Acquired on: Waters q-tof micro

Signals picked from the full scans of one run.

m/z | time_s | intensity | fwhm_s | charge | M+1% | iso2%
705.588 | 282 | 1.4e3 | 2 | - | - | -
817.584 | 282 | 1.3e3 | 3 | - | - | -
779.576 | 283 | 5.2e3 | 3 | - | - | -
748.529 | 283 | 4.4e3 | 2 | 1 | 41 | -
798.529 | 283 | 4.0e3 | 4 | - | - | -
702.536 | 283 | 2.6e3 | 5 | - | - | -
748.579 | 283 | 2.2e3 | 2 | - | - | -
643.567 | 283 | 7.4e3 | 3 | 1 | 57 | 12
809.624 | 283 | 3.3e3 | 3 | - | - | -
149.024 | 283 | 2.1e3 | 6 | - | - | -
520.508 | 283 | 1.9e3 | 2 | 1 | 46 | -
658.535 | 283 | 1.5e3 | 2 | - | - | -
806.601 | 283 | 8.4e3 | 2 | 1 | 51 | -
841.577 | 283 | 6.5e3 | 4 | 1 | 52 | -
847.637 | 283 | 3.7e3 | 3 | - | - | -
702.542 | 283 | 3.4e3 | 3 | - | - | -
903.594 | 283 | 3.3e3 | 2 | 1 | 56 | 24
836.522 | 283 | 3.2e3 | 2 | - | - | -
585.522 | 283 | 3.0e3 | 2 | 1 | 48 | -
812.532 | 283 | 1.7e3 | 3 | 1 | 74 | -
828.617 | 283 | 1.5e3 | 1 | - | - | -
882.607 | 283 | 1.1e4 | 3 | 1 | 49 | -
887.564 | 283 | 5.9e3 | 3 | 1 | 64 | -
721.611 | 283 | 1.7e3 | 2 | - | - | -
739.542 | 283 | 3.6e3 | 2 | - | - | -
802.570 | 283 | 2.2e3 | 1 | - | - | -
703.562 | 283 | 1.7e3 | 2 | - | - | -
920.622 | 283 | 1.4e3 | 2 | - | - | -
721.574 | 283 | 1.3e3 | 1 | - | - | -
830.507 | 284 | 3.4e3 | 3 | 1 | 49 | -
716.530 | 284 | 1.5e3 | 1 | - | - | -
677.530 | 284 | 1.4e3 | 3 | - | - | -
797.566 | 284 | 2.1e3 | 2 | - | - | -
801.614 | 284 | 1.4e3 | 2 | - | - | -
676.530 | 284 | 2.8e3 | 3 | - | - | -
754.535 | 284 | 1.5e3 | 1 | 1 | 38 | -
839.628 | 285 | 3.7e3 | 2 | - | - | -
760.378 | 285 | 2.1e3 | 3 | - | - | -
1162.854 | 285 | 1.5e3 | 2 | - | - | -
758.559 | 285 | 4.0e3 | 3 | - | - | -
759.580 | 285 | 1.9e3 | 1 | - | - | -
766.548 | 285 | 1.7e3 | 3 | - | - | -
760.186 | 285 | 1.5e3 | 3 | - | - | -
760.674 | 285 | 2.2e3 | 2 | - | - | -
1149.848 | 286 | 1.5e3 | 3 | - | - | -
802.576 | 286 | 1.5e3 | 3 | 1 | 59 | 33
779.554 | 286 | 1.5e3 | 3 | - | - | -
735.075 | 286 | 1.1e4 | 2 | 1 | 9 | -
735.219 | 286 | 7.9e3 | 1 | 1 | 20 | -
735.860 | 286 | 2.9e3 | 1 | 2 | 139 | -
735.635 | 286 | 4.0e3 | 2 | - | - | -
716.519 | 286 | 2.2e3 | 1 | 1 | 61 | -
761.497 | 286 | 2.0e3 | 2 | - | - | -
735.367 | 286 | 1.7e3 | 2 | - | - | -
832.584 | 286 | 2.7e3 | 3 | - | - | -
719.595 | 286 | 1.6e3 | 1 | - | - | -
759.549 | 286 | 1.4e3 | 2 | - | - | -
632.574 | 287 | 2.7e3 | 2 | - | - | -
779.557 | 287 | 2.1e3 | 2 | 2 | 74 | -
104.370 | 287 | 1.4e3 | 2 | - | - | -
735.499 | 287 | 1.3e3 | 3 | - | - | -
814.612 | 287 | 2.1e3 | 3 | - | - | -
760.238 | 287 | 2.0e3 | 3 | - | - | -
716.526 | 287 | 2.0e3 | 2 | - | - | -
826.628 | 287 | 1.3e3 | 3 | - | - | -
761.655 | 287 | 4.3e3 | 3 | - | - | -
799.540 | 287 | 1.9e3 | 2 | - | - | -
110.204 | 287 | 1.6e3 | 2 | - | - | -
109.982 | 287 | 1.5e3 | 2 | - | - | -
762.690 | 287 | 1.5e3 | 3 | - | - | -
761.840 | 287 | 5.2e3 | 3 | 2 | 100 | -
760.341 | 287 | 2.9e3 | 1 | - | - | -
762.749 | 287 | 2.3e3 | 5 | - | - | -
734.490 | 287 | 2.0e3 | 1 | - | - | -
780.051 | 287 | 1.5e3 | 3 | - | - | -
761.328 | 288 | 3.2e3 | 4 | - | - | -
730.533 | 288 | 2.2e3 | 3 | - | - | -
759.564 | 288 | 2.1e3 | 2 | - | - | -
1162.351 | 288 | 1.5e3 | 2 | 1 | 92 | -
760.204 | 288 | 1.6e3 | 3 | - | - | -
761.684 | 288 | 1.5e3 | 3 | - | - | -
1172.862 | 288 | 1.4e3 | 1 | 2 | 85 | -
762.850 | 288 | 1.3e3 | 3 | - | - | -
742.540 | 288 | 8.4e3 | 3 | 1 | 50 | -
793.072 | 288 | 1.4e3 | 2 | - | - | -
738.547 | 288 | 9.4e3 | 3 | 1 | 39 | 14
1162.866 | 288 | 1.8e3 | 5 | - | - | -
761.496 | 288 | 1.8e3 | 3 | - | - | -
680.480 | 289 | 7.8e3 | 2 | 1 | 42 | -
607.392 | 289 | 3.1e3 | 3 | 1 | 44 | -
799.624 | 289 | 2.3e3 | 2 | - | - | -
788.062 | 289 | 1.4e3 | 2 | - | - | -
787.429 | 289 | 1.9e3 | 4 | 1 | 55 | -
814.540 | 289 | 1.4e3 | 2 | - | - | -
892.597 | 289 | 1.3e3 | 2 | - | - | -
779.562 | 289 | 2.4e3 | 5 | - | - | -
787.520 | 289 | 1.7e3 | 6 | - | - | -
787.124 | 289 | 6.5e3 | 3 | - | - | -
787.273 | 289 | 4.3e3 | 2 | - | - | -
719.576 | 289 | 3.2e3 | 4 | - | - | -
502.502 | 289 | 2.2e3 | 2 | - | - | -
1175.363 | 289 | 2.0e3 | 5 | 2 | 151 | -
708.510 | 290 | 2.1e3 | 5 | - | - | -
776.559 | 290 | 1.1e4 | 4 | 1 | 63 | -
764.547 | 290 | 3.2e3 | 2 | - | - | -
788.529 | 290 | 2.8e3 | 4 | 1 | 24 | -
560.503 | 290 | 2.2e3 | 2 | 1 | 54 | -
1176.365 | 290 | 2.1e3 | 5 | 1 | 40 | -
502.489 | 290 | 1.9e3 | 3 | - | - | -
609.523 | 290 | 1.5e3 | 3 | - | - | -
760.650 | 290 | 4.7e3 | 3 | - | - | -
757.621 | 290 | 3.8e3 | 4 | - | - | -
1189.371 | 290 | 2.3e3 | 5 | - | - | -
786.362 | 290 | 1.3e3 | 3 | - | - | -
631.565 | 290 | 7.7e3 | 3 | 1 | 45 | 12
1188.359 | 290 | 2.4e3 | 3 | 2 | 129 | -
785.576 | 290 | 2.3e3 | 8 | - | - | -
892.602 | 290 | 2.0e3 | 2 | - | - | -
793.063 | 290 | 1.6e3 | 3 | - | - | -
773.523 | 290 | 1.3e3 | 3 | - | - | -
824.554 | 291 | 6.8e3 | 5 | - | - | -
832.575 | 291 | 2.9e3 | 3 | - | - | -
839.563 | 291 | 2.9e3 | 5 | - | - | -
844.652 | 291 | 2.2e3 | 2 | - | - | -
780.560 | 291 | 4.0e3 | 3 | 1 | 44 | -
798.541 | 292 | 7.3e3 | 3 | - | - | -
850.550 | 292 | 3.8e3 | 3 | - | - | -
546.525 | 292 | 2.8e3 | 3 | - | - | -
851.565 | 292 | 2.4e3 | 3 | - | - | -
1175.856 | 292 | 2.1e3 | 3 | - | - | -
826.548 | 292 | 1.5e3 | 2 | - | - | -
840.575 | 292 | 1.0e4 | 5 | 1 | 54 | 26
822.627 | 292 | 6.1e3 | 2 | - | - | -
838.556 | 292 | 5.8e3 | 5 | - | - | -
754.570 | 292 | 4.5e3 | 3 | 1 | 41 | -
778.587 | 292 | 2.1e3 | 2 | - | - | -
864.639 | 292 | 1.8e3 | 4 | - | - | -
815.559 | 292 | 1.5e3 | 5 | - | - | -
848.618 | 292 | 4.2e3 | 3 | 1 | 48 | -
668.619 | 292 | 3.1e3 | 3 | - | - | -
778.567 | 292 | 3.1e3 | 6 | - | - | -
836.537 | 292 | 2.6e3 | 6 | - | - | -
1189.865 | 292 | 1.4e3 | 4 | - | - | -
816.572 | 292 | 5.2e3 | 2 | - | - | -
799.545 | 292 | 3.7e3 | 5 | - | - | -
876.566 | 292 | 3.0e3 | 4 | 1 | 49 | -
902.586 | 292 | 1.5e3 | 1 | - | - | -
748.517 | 292 | 1.4e3 | 1 | 1 | 72 | -
850.631 | 292 | 9.8e3 | 3 | 1 | 52 | 16
626.517 | 292 | 3.5e3 | 2 | - | - | -
842.579 | 292 | 2.9e3 | 2 | - | - | -
888.648 | 293 | 6.3e3 | 4 | 1 | 67 | 19
825.551 | 293 | 2.9e3 | 2 | - | - | -
790.620 | 293 | 7.1e3 | 3 | - | - | -
806.570 | 293 | 1.8e3 | 3 | 1 | 59 | -
786.511 | 293 | 3.1e3 | 4 | 1 | 46 | -
741.533 | 293 | 2.4e3 | 1 | - | - | -
847.630 | 293 | 1.6e3 | 2 | - | - | -
832.521 | 294 | 1.4e3 | 2 | - | - | -
767.546 | 294 | 4.4e3 | 1 | - | - | -
760.507 | 294 | 1.9e3 | 1 | - | - | -
826.618 | 294 | 3.1e3 | 4 | - | - | -
741.523 | 294 | 2.8e3 | 1 | - | - | -
818.576 | 294 | 2.7e3 | 1 | - | - | -
706.562 | 294 | 4.7e3 | 1 | - | - | -
777.610 | 294 | 1.4e3 | 1 | - | - | -
786.519 | 295 | 1.3e3 | 5 | - | - | -
768.999 | 295 | 6.0e3 | 1 | - | - | -
806.508 | 295 | 4.4e3 | 3 | - | - | -
551.502 | 295 | 4.3e3 | 3 | 1 | 36 | -
115.017 | 295 | 1.7e3 | 1 | - | - | -
784.641 | 295 | 1.5e3 | 1 | - | - | -
731.592 | 295 | 1.5e3 | 2 | - | - | -
810.659 | 295 | 3.4e3 | 7 | - | - | -
115.257 | 295 | 1.6e3 | 1 | - | - | -
764.547 | 295 | 3.1e3 | 2 | - | - | -
579.527 | 296 | 4.3e3 | 1 | - | - | -
914.665 | 296 | 1.4e3 | 3 | - | - | -
816.590 | 296 | 2.7e3 | 2 | - | - | -
689.530 | 296 | 2.5e3 | 4 | - | - | -
778.586 | 296 | 2.0e3 | 2 | - | - | -
784.567 | 297 | 2.0e3 | 3 | - | - | -
688.526 | 297 | 5.9e3 | 3 | - | - | -
606.563 | 297 | 1.9e3 | 2 | - | - | -
756.486 | 297 | 2.7e3 | 2 | - | - | -
754.559 | 297 | 2.8e3 | 3 | - | - | -
803.577 | 297 | 2.3e3 | 1 | - | - | -
813.541 | 298 | 1.6e3 | 1 | - | - | -
818.605 | 298 | 7.5e3 | 3 | 1 | 55 | -
762.516 | 298 | 2.9e3 | 6 | 1 | 64 | -
714.543 | 298 | 2.2e3 | 4 | - | - | -
729.591 | 298 | 1.7e3 | 2 | - | - | -
657.581 | 298 | 5.8e3 | 3 | 1 | 55 | -
313.274 | 298 | 3.0e3 | 4 | - | - | -
917.611 | 298 | 2.6e3 | 2 | 1 | 48 | -
728.601 | 298 | 2.6e3 | 3 | - | - | -
817.568 | 298 | 1.9e3 | 2 | - | - | -
783.510 | 298 | 1.4e3 | 2 | - | - | -
658.541 | 298 | 6.1e3 | 3 | 1 | 46 | -
728.558 | 298 | 5.0e3 | 3 | - | - | -
